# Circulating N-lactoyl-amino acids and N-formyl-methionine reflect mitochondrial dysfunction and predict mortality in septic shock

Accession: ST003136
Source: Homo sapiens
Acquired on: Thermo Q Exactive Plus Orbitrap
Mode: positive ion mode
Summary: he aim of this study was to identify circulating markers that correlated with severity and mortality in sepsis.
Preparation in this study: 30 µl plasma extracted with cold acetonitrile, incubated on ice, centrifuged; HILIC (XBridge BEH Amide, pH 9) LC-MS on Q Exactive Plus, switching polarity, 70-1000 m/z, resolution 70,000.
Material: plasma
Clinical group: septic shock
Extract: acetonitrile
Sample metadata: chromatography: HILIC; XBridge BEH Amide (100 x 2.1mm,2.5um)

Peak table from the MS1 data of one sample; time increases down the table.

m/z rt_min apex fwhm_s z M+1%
391.284 1.70 2.2e5 94 - -
342.732 1.70 1.5e5 12 - -
498.218 1.70 1.3e5 37 - -
508.376 1.72 1.5e6 5 1 25
554.393 1.72 1.4e6 6 1 28
991.672 1.72 1.2e6 4 1 64
366.264 1.72 8.8e5 5 - -
508.340 1.72 4.9e5 5 - -
104.107 1.72 4.8e5 6 - -
534.295 1.72 4.3e5 5 - -
124.083 1.72 2.9e5 6 - -
302.215 1.72 2.7e5 4 - -
387.137 1.72 1.6e5 5 - -
442.352 1.72 1.4e5 5 - -
482.360 1.74 1.2e6 6 1 25
100.076 1.74 7.8e5 11 - -
407.136 1.74 4.4e5 6 - -
416.316 1.74 4.3e5 6 - -
265.705 1.74 2.6e5 7 - -
409.134 1.74 1.6e5 6 - -
529.400 1.76 1.0e6 31 - -
166.050 1.76 2.6e5 8 - -
132.102 1.76 1.8e5 13 - -
122.060 1.76 1.6e5 12 - -
242.113 1.76 1.5e5 9 - -
166.032 1.77 3.0e5 14 - -
500.276 1.77 1.1e5 8 - -
478.293 1.79 1.7e6 7 1 30
80.049 1.79 7.5e5 33 1 9
201.044 1.79 6.9e5 7 - -
250.126 1.79 4.3e5 8 - -
137.071 1.79 3.2e5 21 - -
128.107 1.79 2.3e5 13 - -
200.997 1.79 2.1e5 55 - -
872.769 1.79 2.1e5 29 1 70
301.096 1.79 2.0e5 8 - -
900.800 1.79 1.9e5 23 - -
141.102 1.79 1.6e5 14 - -
154.086 1.79 1.3e5 14 - -
898.784 1.79 1.3e5 33 1 70
157.975 1.79 1.3e5 23 - -
758.625 1.79 1.2e5 13 - -
420.228 1.79 1.1e5 6 - -
195.113 1.79 1.0e5 11 - -
145.076 1.79 9.4e4 20 - -
926.813 1.79 9.2e4 12 - -
468.308 1.81 1.3e6 7 1 24
271.079 1.81 1.2e6 9 1 12
157.050 1.81 1.1e6 13 1 9
454.293 1.81 1.0e6 7 1 20
266.123 1.81 8.3e5 13 1 14
185.044 1.81 6.9e5 9 - -
203.055 1.81 6.1e5 11 - -
139.003 1.81 5.4e5 11 - -
192.105 1.81 4.3e5 13 - -
111.008 1.81 3.3e5 9 - -
689.559 1.81 3.2e5 8 - -
902.816 1.81 1.9e5 27 1 55
430.243 1.81 1.5e5 8 - -
214.144 1.81 1.5e5 9 - -
159.080 1.81 1.3e5 22 - -
111.055 1.81 1.3e5 11 - -
787.663 1.81 1.2e5 14 - -
179.118 1.81 1.2e5 9 - -
759.635 1.81 1.0e5 28 - -
146.060 1.81 1.0e5 7 - -
336.063 1.83 1.3e6 11 1 17
400.342 1.83 1.2e6 6 1 22
424.342 1.83 1.2e6 6 1 27
675.543 1.83 8.5e5 7 1 42
203.091 1.83 7.2e5 13 - -
144.102 1.83 5.4e5 9 - -
199.001 1.83 5.4e5 55 - -
207.068 1.83 3.9e5 16 - -
361.093 1.83 3.5e5 7 - -
210.022 1.83 3.4e5 7 - -
904.591 1.83 3.3e5 6 1 53
268.100 1.83 3.2e5 7 - -
405.148 1.83 2.7e5 7 - -
287.053 1.83 2.6e5 8 - -
673.528 1.83 1.6e5 5 - -
169.097 1.83 1.5e5 13 - -
218.093 1.83 1.4e5 12 - -
725.556 1.83 1.3e5 12 - -
187.144 1.85 1.6e6 9 1 9
86.060 1.85 7.1e5 8 - -
398.327 1.85 5.7e5 7 1 31
205.086 1.85 4.2e5 16 - -
389.153 1.85 3.8e5 16 1 21
72.081 1.85 3.5e5 51 - -
175.060 1.85 2.8e5 12 - -
396.311 1.85 2.6e5 8 - -
115.039 1.85 1.3e5 16 - -
237.069 1.85 1.3e5 11 - -
251.139 1.85 1.3e5 5 - -
348.019 1.85 1.2e5 15 - -
286.165 1.85 1.1e5 14 - -
184.108 1.85 1.0e5 6 - -
230.085 1.85 9.6e4 6 - -
333.075 1.85 9.2e4 10 - -
185.103 1.87 7.9e5 13 - -
338.052 1.87 6.8e5 12 - -
192.160 1.87 4.5e5 11 - -
372.311 1.87 3.8e5 9 1 28
258.156 1.87 3.2e5 12 - -
394.295 1.87 2.6e5 8 - -
270.043 1.87 1.3e5 19 - -
340.048 1.87 1.3e5 10 - -
183.113 1.87 1.2e5 16 - -
230.048 1.87 1.0e5 12 - -
370.295 1.89 1.7e6 19 1 24
267.052 1.89 7.5e5 10 - -
135.092 1.89 4.2e5 12 - -
70.029 1.89 2.3e5 7 - -
511.115 1.89 1.7e5 8 - -
283.026 1.89 1.5e5 12 - -
207.159 1.89 1.2e5 13 - -
392.279 1.89 1.1e5 19 - -
214.095 1.89 9.7e4 10 - -
167.039 1.89 9.1e4 10 - -
246.068 1.91 1.4e6 10 - -
303.123 1.91 6.4e5 10 - -
227.060 1.91 6.3e5 13 - -
132.068 1.91 6.2e5 15 - -
178.090 1.91 2.5e5 12 - -
551.055 1.91 2.1e5 10 - -
553.053 1.91 1.8e5 6 - -
358.295 1.91 1.5e5 15 - -
271.151 1.91 1.4e5 14 - -
251.054 1.91 9.6e4 10 - -
99.001 1.91 9.4e4 9 - -
270.127 1.93 9.9e5 17 - -
208.057 1.93 5.9e5 15 - -
283.122 1.93 5.0e5 19 - -
190.090 1.93 4.4e5 12 - -
198.033 1.93 4.4e5 13 - -
413.110 1.93 4.2e5 12 1 19
221.074 1.93 3.9e5 14 - -
235.080 1.93 3.0e5 14 - -
205.043 1.93 2.0e5 22 - -
165.048 1.93 1.9e5 15 - -
125.004 1.93 1.7e5 15 - -
876.798 1.93 1.4e5 44 - -
901.804 1.93 1.2e5 28 - -
221.038 1.93 1.0e5 22 - -
139.032 1.93 1.0e5 12 - -
303.101 1.93 9.5e4 12 - -
123.055 1.95 1.8e6 10 1 9
175.087 1.95 1.1e6 14 1 11
327.201 1.95 7.9e5 15 - -
206.051 1.95 4.8e5 17 - -
224.061 1.95 4.5e5 18 - -
245.053 1.95 3.4e5 10 - -
874.785 1.95 3.0e5 38 - -
360.111 1.95 1.9e5 19 - -
247.052 1.95 1.5e5 16 - -
76.076 1.95 1.5e5 10 - -
240.152 1.95 1.4e5 12 - -
382.072 1.95 1.4e5 12 - -
256.073 1.95 1.2e5 15 - -
174.079 1.95 1.0e5 10 - -
158.060 1.95 9.0e4 16 - -
195.123 1.97 1.1e6 12 1 8
181.043 1.97 2.6e5 14 - -
227.175 1.97 1.3e5 12 - -
240.181 1.97 1.1e5 8 - -
89.059 1.97 1.1e5 7 - -
207.025 1.97 1.0e5 8 - -
252.116 1.99 2.4e5 19 - -
130.065 1.99 1.9e5 27 - -
271.130 1.99 1.6e5 15 - -
142.086 1.99 1.3e5 27 - -
239.149 2.01 1.5e6 13 - -
126.091 2.01 1.3e6 6 - -
283.175 2.01 1.2e6 14 1 14
235.058 2.01 6.3e5 17 - -
256.175 2.01 5.7e5 12 - -
328.233 2.01 2.5e5 13 - -
381.093 2.01 2.5e5 23 - -
372.259 2.01 2.3e5 14 - -
119.090 2.01 2.3e5 12 - -
298.097 2.01 1.9e5 14 - -
284.207 2.01 1.9e5 10 - -
416.285 2.01 1.7e5 16 - -
371.163 2.01 1.6e5 10 - -
469.148 2.01 1.6e5 15 - -
453.209 2.01 1.5e5 12 - -
328.204 2.01 1.4e5 14 - -
415.254 2.01 1.3e5 14 - -
263.025 2.01 1.0e5 12 - -
133.086 2.01 9.3e4 12 - -
564.359 2.03 1.8e6 19 1 28
608.385 2.03 7.8e5 19 1 31
371.227 2.03 3.6e5 15 - -
245.050 2.03 3.5e5 26 - -
349.183 2.03 3.4e5 13 - -
566.321 2.03 3.0e5 27 1 31
393.209 2.03 3.0e5 16 1 29
409.152 2.03 2.9e5 17 - -
238.063 2.03 2.7e5 17 - -
409.183 2.03 2.6e5 14 - -
305.157 2.03 2.2e5 13 - -
437.235 2.03 2.1e5 16 - -
481.262 2.03 1.9e5 16 - -
365.157 2.03 1.8e5 14 - -
560.311 2.03 1.7e5 27 - -
572.370 2.03 1.6e5 24 - -
300.090 2.03 1.5e5 23 - -
497.236 2.03 1.4e5 15 - -
332.106 2.03 1.2e5 19 - -
877.803 2.03 1.1e5 27 - -
484.221 2.03 1.1e5 27 - -
411.094 2.05 9.0e5 20 - -
243.182 2.05 8.2e5 13 1 12
258.089 2.05 6.6e5 10 - -
265.204 2.05 5.8e5 17 2 35
125.107 2.05 4.8e5 12 - -
530.403 2.05 3.5e5 16 - -
258.066 2.05 3.3e5 13 - -
875.788 2.05 2.0e5 40 - -
294.089 2.05 1.8e5 20 - -
447.235 2.05 1.7e5 27 - -
260.086 2.05 1.6e5 12 - -
226.180 2.05 1.6e5 17 - -
571.358 2.05 1.5e5 22 - -
905.594 2.05 1.2e5 7 - -
527.379 2.05 1.1e5 16 - -
335.222 2.05 1.1e5 19 - -
171.113 2.05 1.1e5 14 - -
252.179 2.05 9.8e4 13 - -
602.393 2.05 9.7e4 23 - -
275.069 2.05 9.7e4 10 - -
300.143 2.05 9.2e4 13 - -
296.135 2.05 9.1e4 7 - -
168.123 2.05 9.1e4 5 - -
207.110 2.07 3.9e5 10 - -
230.186 2.07 3.3e5 12 - -
143.118 2.07 2.6e5 13 - -
548.371 2.07 1.7e5 27 - -
186.126 2.07 1.7e5 10 - -
258.218 2.07 1.4e5 9 - -
165.066 2.07 1.2e5 12 - -
303.112 2.07 1.2e5 13 - -
463.060 2.07 1.1e5 10 - -
244.052 2.07 1.1e5 31 - -
399.139 2.07 1.0e5 20 - -
173.129 2.09 1.6e6 13 - -
377.157 2.09 1.2e6 21 1 19
261.065 2.09 1.1e6 35 1 11
393.131 2.09 8.3e5 24 1 21
302.215 2.09 2.8e5 17 - -
199.108 2.09 1.5e5 13 - -
566.364 2.09 1.3e5 16 - -
413.089 2.09 1.3e5 14 - -
357.236 2.09 1.3e5 20 - -
525.288 2.09 1.3e5 16 - -
127.095 2.09 1.2e5 10 - -
231.182 2.09 1.1e5 8 - -
185.137 2.09 1.1e5 6 - -
303.170 2.09 9.2e4 17 - -
369.130 2.09 9.2e4 12 - -
386.075 2.11 1.3e5 20 - -
289.097 2.11 1.3e5 10 - -
380.089 2.12 1.3e6 23 - -
194.066 2.12 1.3e6 26 1 7
251.175 2.12 5.2e5 15 - -
400.233 2.12 5.2e5 8 1 25
269.154 2.12 3.4e5 27 1 30
179.143 2.12 3.2e5 24 - -
167.070 2.12 3.0e5 19 - -
305.175 2.12 2.2e5 23 - -
149.060 2.12 2.0e5 20 - -
244.191 2.12 1.7e5 20 - -
95.049 2.12 1.5e5 26 - -
337.165 2.12 1.4e5 27 - -
230.085 2.12 1.4e5 12 - -
131.118 2.12 1.2e5 10 - -
582.423 2.12 1.0e5 24 - -
441.078 2.14 1.2e6 19 1 25
447.065 2.14 4.8e5 20 1 20
299.139 2.14 4.2e5 27 - -
230.102 2.14 4.2e5 19 - -
570.356 2.14 4.0e5 23 - -
382.086 2.14 4.0e5 26 1 25
412.097 2.14 3.7e5 21 - -
366.264 2.14 3.6e5 22 1 31
239.048 2.14 3.4e5 24 - -
212.118 2.14 3.3e5 16 - -
284.132 2.14 3.2e5 22 - -
213.076 2.14 2.9e5 16 - -
652.411 2.14 2.8e5 17 1 34
330.264 2.14 2.5e5 22 - -
159.113 2.14 2.5e5 10 - -
385.083 2.14 2.3e5 21 - -
413.228 2.14 2.3e5 22 - -
470.311 2.14 2.1e5 23 - -
239.077 2.14 2.0e5 24 - -
287.124 2.14 1.8e5 12 - -
174.132 2.14 1.7e5 10 - -
178.086 2.14 1.2e5 13 - -
568.339 2.16 1.6e6 24 1 38
344.279 2.16 9.5e5 24 1 23
221.064 2.16 9.2e5 20 - -
427.063 2.16 9.0e5 17 - -
123.047 2.16 7.0e5 6 - -
480.345 2.16 6.9e5 24 1 28
427.079 2.16 6.1e5 19 - -
547.359 2.16 4.4e5 26 - -
155.081 2.16 4.2e5 10 - -
580.409 2.16 2.4e5 27 - -
550.387 2.16 2.3e5 26 - -
578.392 2.16 2.0e5 26 1 48
199.148 2.16 1.6e5 23 - -
483.306 2.16 1.6e5 21 - -
200.128 2.16 1.3e5 24 - -
463.039 2.16 9.3e4 17 - -
104.071 2.18 1.3e6 10 - -
340.248 2.18 9.3e5 23 1 19
226.082 2.18 2.4e5 12 - -
75.055 2.18 2.2e5 12 - -
992.675 2.18 1.1e5 16 - -
493.050 2.18 9.8e4 17 - -
167.074 2.20 1.7e5 10 - -
194.104 2.22 1.5e6 12 1 9
430.064 2.22 1.2e6 20 1 16
343.267 2.22 5.9e5 21 - -
169.097 2.22 4.9e5 19 - -
105.037 2.22 2.6e5 10 - -
177.135 2.22 1.3e5 9 - -
229.155 2.22 1.2e5 17 - -
426.087 2.24 1.9e6 19 1 18
384.079 2.24 1.5e6 21 - -
546.355 2.24 1.4e6 24 - -
163.112 2.24 5.5e5 23 1 19
211.108 2.24 5.5e5 12 - -
278.114 2.24 3.8e5 19 - -
496.370 2.24 3.2e5 22 - -
153.072 2.24 3.2e5 15 - -
178.032 2.24 3.0e5 21 - -
511.359 2.24 2.6e5 22 - -
164.074 2.24 2.5e5 14 - -
496.389 2.24 2.4e5 21 - -
189.127 2.24 2.4e5 23 - -
287.164 2.24 2.3e5 22 - -
520.380 2.24 2.1e5 20 - -
318.142 2.24 1.7e5 20 - -
490.981 2.24 1.6e5 24 - -
352.165 2.24 1.5e5 23 - -
283.111 2.24 1.4e5 20 - -
506.360 2.24 1.3e5 16 - -
187.112 2.24 1.1e5 21 - -
950.426 2.24 1.0e5 14 - -
379.249 2.24 9.7e4 13 - -
205.122 2.26 1.9e5 22 - -
179.134 2.26 1.7e5 20 - -
251.128 2.26 1.5e5 23 - -
98.060 2.26 1.0e5 30 - -
149.071 2.26 9.6e4 16 - -
130.159 2.28 4.1e5 14 - -
104.107 2.28 3.1e5 10 - -
370.186 2.28 2.6e5 22 - -
91.054 2.28 2.6e5 39 - -
209.132 2.28 1.6e5 26 - -
299.197 2.28 1.5e5 26 - -
307.154 2.28 1.4e5 20 - -
151.097 2.30 1.7e6 10 1 7
107.049 2.30 1.3e6 10 - -
542.323 2.30 1.1e6 24 1 32
526.293 2.30 1.0e6 24 1 32
510.355 2.30 8.9e5 22 - -
168.123 2.30 6.8e5 10 - -
328.248 2.30 5.8e5 23 1 22
410.100 2.30 5.5e5 20 - -
477.076 2.30 4.9e5 20 - -
154.063 2.30 3.4e5 16 - -
373.176 2.30 2.9e5 20 - -
486.122 2.30 2.7e5 21 - -
150.037 2.30 2.1e5 16 - -
991.671 2.30 1.8e5 22 - -
483.989 2.30 1.8e5 24 - -
478.330 2.30 1.6e5 28 - -
227.048 2.30 1.6e5 20 - -
177.119 2.30 1.4e5 16 - -
658.287 2.30 1.4e5 23 - -
75.044 2.30 1.4e5 9 - -
223.105 2.30 1.1e5 14 - -
282.145 2.30 1.0e5 18 - -
201.127 2.30 1.0e5 20 - -
502.293 2.32 1.6e6 23 1 29
173.078 2.32 1.4e6 12 1 7
177.066 2.32 9.1e5 12 1 12
508.376 2.32 7.0e5 20 1 30
133.086 2.32 5.0e5 10 - -
486.197 2.32 3.9e5 28 - -
150.099 2.32 3.3e5 22 - -
259.177 2.32 2.9e5 12 - -
488.983 2.32 2.9e5 24 - -
108.044 2.32 2.6e5 10 - -
274.183 2.32 2.4e5 22 - -
508.340 2.32 2.4e5 23 1 29
